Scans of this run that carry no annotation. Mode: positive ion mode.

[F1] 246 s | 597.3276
597.328:100 594.320:9 594.822:5 595.320:3 89.060:3 481.261:2 133.083:2 437.234:1 393.211:1 595.820:1

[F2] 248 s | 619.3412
619.340:100 540.006:72 477.991:25 558.017:25 393.970:16 455.987:16 475.992:16 413.976:10 331.954:9 616.332:9

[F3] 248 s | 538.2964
538.296:100 535.289:5 535.795:4 536.284:3 133.083:3 221.138:2 370.901:2 144.076:2 393.034:2

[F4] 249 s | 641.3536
641.353:100 638.344:8 638.846:5 133.084:3 89.059:2 639.348:2 569.314:2 525.286:2 481.262:1 437.234:1

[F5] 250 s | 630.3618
133.084:100 89.059:85 525.285:48 481.265:40 569.313:33 437.234:32 177.110:32 613.340:27 393.209:25 581.319:25

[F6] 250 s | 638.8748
133.084:100 481.259:73 89.058:60 177.108:55 569.315:50 613.344:38 581.317:37 525.288:36 437.237:33 393.209:31

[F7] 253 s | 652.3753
133.083:100 89.059:99 177.109:76 481.263:48 569.301:36 525.298:35 613.342:31 393.212:31 581.312:31 537.294:26

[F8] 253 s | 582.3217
582.322:100 558.013:10 193.050:6 233.067:6 579.322:5 144.078:4 579.821:4

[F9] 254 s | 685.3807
685.381:100 682.373:9 133.085:5 682.871:5 683.372:3 613.337:2 525.291:1 657.369:1 569.317:1 481.265:1

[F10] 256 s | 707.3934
707.393:100 704.387:7 704.888:4 133.084:3 177.110:2 644.011:2 613.340:2 705.384:2 625.336:2 481.260:1

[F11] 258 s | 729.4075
729.407:100 726.394:6 133.084:4 726.893:4 727.405:3 89.058:3 437.241:3 177.111:2 569.310:2 727.888:2

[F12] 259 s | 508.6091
508.608:100 506.601:44 506.936:43 89.061:15 233.071:11 393.208:10 437.231:9 287.065:9 493.264:8 481.265:8

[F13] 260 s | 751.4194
751.420:100 133.086:23 89.058:11 177.111:11 748.408:5 749.422:4 87.043:3 210.115:3 748.923:3 102.064:3

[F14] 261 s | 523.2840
523.284:100 521.275:50 521.608:26 233.066:13 133.084:10 177.110:8 189.046:8 89.060:7 259.087:7 437.233:6

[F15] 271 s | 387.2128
89.059:100 145.121:62 243.097:34 187.035:29 98.983:27 101.095:21 124.998:20 169.024:10 146.122:5 90.064:5

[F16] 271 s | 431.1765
431.177:100 124.936:14 287.063:12 185.114:4 288.065:1

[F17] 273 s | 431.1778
431.178:100 124.937:17 287.063:12 185.113:5 288.066:1

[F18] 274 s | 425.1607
425.159:100 299.059:37 281.045:22 325.071:15 162.947:12 180.956:8 154.945:7 224.981:6 242.995:5 307.063:5

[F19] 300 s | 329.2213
105.033:100 137.131:29 122.059:18 106.036:12 95.085:12 154.157:12 329.220:10 258.186:9

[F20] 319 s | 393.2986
266.247:100 375.301:72 267.251:17 81.068:10 376.300:7 121.101:7 248.236:6 123.116:6 357.293:5 305.220:5

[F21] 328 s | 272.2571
254.246:100 272.257:23 100.075:17 255.251:16 256.262:9 240.094:6 86.059:5 105.034:4

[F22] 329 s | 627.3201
624.035:100 351.144:28 369.156:25 625.038:25 333.136:20 321.137:16 339.145:15 295.085:11 303.128:11 623.029:11

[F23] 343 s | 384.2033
149.023:100 166.048:32 137.130:29 148.037:15 284.161:13 150.027:11 216.102:7 121.027:6 285.168:6 95.085:6

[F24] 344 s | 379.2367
105.032:100 137.132:34 258.184:27 122.059:27 154.158:20 379.237:15 95.084:11 134.059:9 106.035:6 138.137:6

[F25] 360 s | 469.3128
469.313:100 259.114:28 260.116:9 173.077:5 261.129:5 171.061:5 365.265:4 467.299:3 215.088:3 217.104:3

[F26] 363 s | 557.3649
557.365:100 303.143:17 259.116:14 215.091:9 555.345:9 347.168:6 554.341:6 260.115:5 343.129:5 280.889:4

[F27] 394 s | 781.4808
781.472:100 307.261:19 778.960:6 133.083:5

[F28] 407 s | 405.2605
405.260:100 283.262:18 284.264:10 293.134:5

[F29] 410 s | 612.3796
612.379:100 307.261:9 133.086:6 308.268:6 371.160:6 609.869:3

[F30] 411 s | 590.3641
590.363:100 307.264:13 587.367:5 587.409:5 284.702:4 587.866:4

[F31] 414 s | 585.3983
585.395:100 558.019:14 227.198:13 475.991:7 319.219:6

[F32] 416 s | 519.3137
519.314:100 227.199:29 228.202:5 133.084:2 516.304:2

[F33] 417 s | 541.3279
541.328:100 227.199:27 475.303:6 228.206:3

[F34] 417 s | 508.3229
227.199:100 475.293:21 228.201:14 333.192:8 475.794:7 392.184:5 461.762:5 133.085:5

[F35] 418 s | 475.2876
475.286:100 227.199:40 472.275:5 228.203:5 472.781:3 277.100:3 196.084:3 89.060:2

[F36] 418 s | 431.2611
227.200:100 431.260:90 228.203:24 428.751:11 428.254:10 196.085:10 174.072:9 133.085:8 309.277:6 89.058:6

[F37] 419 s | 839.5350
839.534:100 227.199:2 228.203:1

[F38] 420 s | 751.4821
751.482:100 227.199:1

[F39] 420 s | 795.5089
795.509:100 663.429:1 228.202:1 227.200:1

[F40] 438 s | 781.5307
781.529:100

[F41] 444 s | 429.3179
429.318:100 311.293:32 312.296:10

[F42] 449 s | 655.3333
655.333:100 337.157:4

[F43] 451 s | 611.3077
611.306:100 611.247:6

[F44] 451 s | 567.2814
567.281:100 80.947:2

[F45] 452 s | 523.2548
523.256:100

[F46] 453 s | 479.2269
479.229:100 82.944:6

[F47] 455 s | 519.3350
519.332:100 517.369:5 516.333:3 333.183:3

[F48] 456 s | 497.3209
497.318:100 151.082:4 494.312:2

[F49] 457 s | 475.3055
475.303:100 103.074:5 472.796:2 89.060:2 173.091:2

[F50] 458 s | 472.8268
103.072:100 354.073:77 355.078:62 147.101:54

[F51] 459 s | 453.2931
453.292:100 103.074:3 450.792:3

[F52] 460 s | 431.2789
431.280:100 428.273:10 311.293:6

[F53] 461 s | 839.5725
839.572:100

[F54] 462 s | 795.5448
795.546:100

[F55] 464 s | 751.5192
751.519:100

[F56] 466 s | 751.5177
751.518:100

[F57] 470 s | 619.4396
619.439:100 540.006:29 477.990:11 558.018:9 475.994:7 455.987:6 393.970:5 415.972:4 413.976:4 331.953:4

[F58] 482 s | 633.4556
633.455:100 353.265:2 304.259:1

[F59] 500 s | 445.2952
445.297:100 82.946:14 442.796:13 442.284:13

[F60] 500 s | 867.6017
867.604:100 103.073:1

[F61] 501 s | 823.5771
823.578:100 823.366:1

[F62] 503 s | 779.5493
779.550:100

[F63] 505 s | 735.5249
735.523:100 559.132:1

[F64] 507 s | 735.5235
735.523:100 379.319:1 401.308:1

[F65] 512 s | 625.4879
622.029:100 623.031:30 540.006:14 477.989:6 558.017:5

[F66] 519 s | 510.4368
256.262:100 283.264:72 103.073:32 89.058:17 242.851:17 80.946:16 177.114:16 284.267:16 228.230:15 287.060:15

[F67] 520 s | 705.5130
705.512:100 354.073:1

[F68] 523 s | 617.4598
617.460:100 540.007:60 477.990:19 558.015:16 393.968:13 475.996:13 455.989:10 413.975:7 331.951:6 415.970:6

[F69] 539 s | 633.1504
633.150:100 357.065:8 356.070:5 73.046:4 355.064:4 301.058:3 225.054:3 281.049:3 287.004:3 375.093:3

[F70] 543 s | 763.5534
763.555:100

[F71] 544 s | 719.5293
719.530:100 162.907:1 716.591:1

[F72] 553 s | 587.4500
587.448:100 558.017:12 80.946:7 184.888:6 284.816:4

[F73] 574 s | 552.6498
550.629:100 282.277:19 296.257:16 281.293:6 107.965:5 284.817:5 80.947:4 184.887:4

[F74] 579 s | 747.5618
747.561:100 441.291:5 190.898:4 413.260:4 342.771:4

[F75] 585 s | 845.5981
845.597:100 227.201:1 228.202:1

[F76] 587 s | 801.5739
801.571:100 227.199:1

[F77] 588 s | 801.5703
801.571:100 227.201:1

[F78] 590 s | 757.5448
757.545:100 227.197:1

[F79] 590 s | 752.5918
227.200:100 228.203:14 752.591:7 709.383:6 710.384:5

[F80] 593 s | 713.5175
713.518:100

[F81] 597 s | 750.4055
709.383:100 711.380:50 710.384:48 712.382:19

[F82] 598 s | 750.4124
709.380:100 711.380:50 710.383:36 712.381:16

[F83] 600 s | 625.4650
622.029:100 623.032:26 625.466:18 540.005:12 477.989:5 558.016:4

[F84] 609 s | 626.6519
623.031:100 624.033:92 625.035:12 622.029:10 541.009:9 542.013:8 559.017:6 190.903:5 455.984:5 393.975:5

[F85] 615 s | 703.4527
703.458:100 196.866:9 206.888:8 356.077:7 355.069:6 371.161:6 208.886:6 80.946:5

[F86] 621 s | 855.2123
855.206:100 357.068:17 355.067:16 356.068:11 190.899:10 372.100:7 223.064:7 281.048:6 373.099:6 361.025:6

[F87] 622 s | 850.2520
355.069:100 356.068:40 371.098:38 357.069:23 429.087:23 223.063:19 281.052:19 297.081:19 341.017:16 282.050:14

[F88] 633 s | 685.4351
685.434:100 140.065:5 190.898:4

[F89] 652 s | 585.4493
585.449:100 529.380:6 558.015:3 173.080:3 158.962:2 90.973:2 299.127:2 138.907:2 190.905:2 64.977:1

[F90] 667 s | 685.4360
685.436:100

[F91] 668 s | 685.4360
685.436:100

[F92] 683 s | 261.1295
261.130:100 259.117:6 189.089:4 161.092:4 119.084:3 147.079:3

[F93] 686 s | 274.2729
274.271:100 256.262:17 106.084:14 133.930:8 230.243:8 140.064:8 80.947:7 254.247:7 88.074:6 100.077:6

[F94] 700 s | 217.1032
217.104:100 80.949:10 92.902:5

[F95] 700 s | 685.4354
685.436:100 216.921:3 226.949:3 158.962:2 90.976:1

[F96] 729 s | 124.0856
124.086:100 83.059:45 122.094:29 107.068:19 106.064:15 121.087:14 120.081:8 81.071:5 110.082:5

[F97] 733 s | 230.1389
230.138:100 148.085:50 124.086:44 107.059:25 149.080:15 172.085:9 189.113:9 118.966:4 131.060:3 119.977:3

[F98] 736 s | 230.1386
230.139:100 124.085:65 148.085:43 107.060:35 149.081:32 189.114:9 125.089:7 172.082:6 128.961:6 96.936:5

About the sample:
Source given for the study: Marine Sediment
Mass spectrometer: impact
This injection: extract: 50% methanol; material: marine reef sediment; method: C18 RP-UHPLC, positive mode, Bruker maXis Impact
Title: SEED Sediment Samples Dec 2018
Tags: Marine Sediment, Reef, Soil
